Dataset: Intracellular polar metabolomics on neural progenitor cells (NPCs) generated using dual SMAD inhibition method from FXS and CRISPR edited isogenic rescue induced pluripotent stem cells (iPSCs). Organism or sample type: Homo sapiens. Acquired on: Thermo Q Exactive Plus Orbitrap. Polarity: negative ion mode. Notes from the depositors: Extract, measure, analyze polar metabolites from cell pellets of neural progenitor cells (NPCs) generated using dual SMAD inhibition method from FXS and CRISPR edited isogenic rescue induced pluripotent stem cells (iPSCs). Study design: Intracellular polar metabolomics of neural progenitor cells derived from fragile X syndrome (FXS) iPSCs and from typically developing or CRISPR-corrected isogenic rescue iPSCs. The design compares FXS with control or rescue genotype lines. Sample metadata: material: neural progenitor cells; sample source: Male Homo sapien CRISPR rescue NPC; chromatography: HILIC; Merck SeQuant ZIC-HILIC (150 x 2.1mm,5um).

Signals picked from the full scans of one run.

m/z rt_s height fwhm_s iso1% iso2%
166.995 558 8.1e4 9 - -
121.032 558 8.0e4 16 - -
191.093 558 8.0e4 10 - -
134.972 558 7.8e4 6 - -
328.925 558 7.3e4 29 - -
151.061 558 7.1e4 9 - -
396.957 558 1.4e5 11 - -
94.003 559 1.4e5 10 - -
118.003 559 9.5e4 20 - -
141.066 559 9.3e4 13 - -
224.094 559 9.2e4 13 - -
176.046 559 9.0e4 6 - -
344.976 559 8.6e4 13 - -
132.041 559 7.9e4 9 - -
171.040 559 7.9e4 22 - -
94.992 561 2.6e5 37 - -
150.041 561 8.4e4 19 - -
163.049 561 7.5e4 11 - -
99.007 562 5.2e5 11 - -
144.029 562 8.8e4 10 - -
317.948 562 7.2e4 7 - -
134.052 562 6.5e4 9 - -
172.969 564 1.4e5 47 - -
169.051 564 1.2e5 23 - -
132.019 564 1.0e5 14 - -
323.078 564 8.2e4 7 - -
162.030 564 7.4e4 16 - -
444.032 564 6.4e4 9 - -
124.006 565 2.6e5 13 - -
167.996 565 2.1e5 11 - -
261.029 565 2.0e5 13 - -
139.039 565 8.4e4 20 - -
260.089 565 1.1e5 7 - -
355.933 567 5.0e5 7 14 9
281.031 567 3.7e5 7 - -
373.944 567 3.5e5 7 19 10
340.998 567 2.4e5 7 - -
233.078 567 2.3e5 7 - -
303.013 567 2.2e5 7 - -
229.083 567 2.0e5 19 - -
193.035 567 1.9e5 13 - -
391.955 567 1.9e5 7 22 -
296.966 567 1.5e5 7 31 -
433.911 567 1.4e5 6 20 16
313.977 567 1.2e5 6 - -
161.993 567 9.9e4 9 - -
297.963 567 9.9e4 9 - -
246.073 567 7.5e4 6 - -
79.956 567 7.2e4 7 - -
178.072 567 6.8e4 6 - -
104.024 567 6.5e4 6 - -
84.019 567 6.5e4 6 - -
95.009 567 6.4e4 27 - -
451.921 567 1.0e5 7 21 16
270.968 567 8.0e4 7 - -
469.932 567 6.4e4 7 - -
219.062 568 2.1e5 7 - -
306.989 568 1.8e5 6 - -
94.977 568 1.5e5 7 - -
163.024 568 1.3e5 23 - -
384.967 568 1.2e5 6 10 -
185.111 568 9.2e4 67 - -
143.070 568 7.5e4 24 - -
135.011 568 7.1e4 11 - -
235.991 568 9.1e4 4 - -
330.902 570 6.1e5 4 14 8
294.881 570 4.1e5 4 - -
297.956 570 4.0e5 4 - -
236.988 570 3.5e5 5 - -
372.858 570 2.3e5 4 21 -
175.946 570 2.1e5 7 - -
235.913 570 2.1e5 5 17 -
313.891 570 2.0e5 5 - -
253.924 570 1.9e5 5 27 -
314.965 570 1.8e5 5 - -
236.910 570 1.5e5 4 - -
148.062 570 1.4e5 44 - -
259.971 570 1.2e5 6 - -
348.912 570 1.2e5 4 - -
279.945 570 1.2e5 6 - -
94.983 570 1.2e5 14 - -
314.888 570 1.2e5 4 - -
254.921 570 1.2e5 4 - -
357.922 570 1.2e5 4 - -
158.035 570 1.1e5 6 - -
219.978 570 1.1e5 19 - -
176.943 570 1.0e5 16 - -
337.000 570 8.2e4 6 - -
606.075 570 3.9e5 6 - -
390.869 570 2.9e5 5 22 -
408.879 570 1.6e5 4 - -
295.880 570 6.6e4 6 - -
130.040 571 6.3e5 7 - -
237.988 571 5.8e5 14 - -
159.067 571 5.0e5 44 - -
144.056 571 2.9e5 7 - -
198.078 571 2.7e5 21 - -
119.024 571 2.2e5 9 - -
210.078 571 1.9e5 7 - -
116.024 571 1.8e5 7 - -
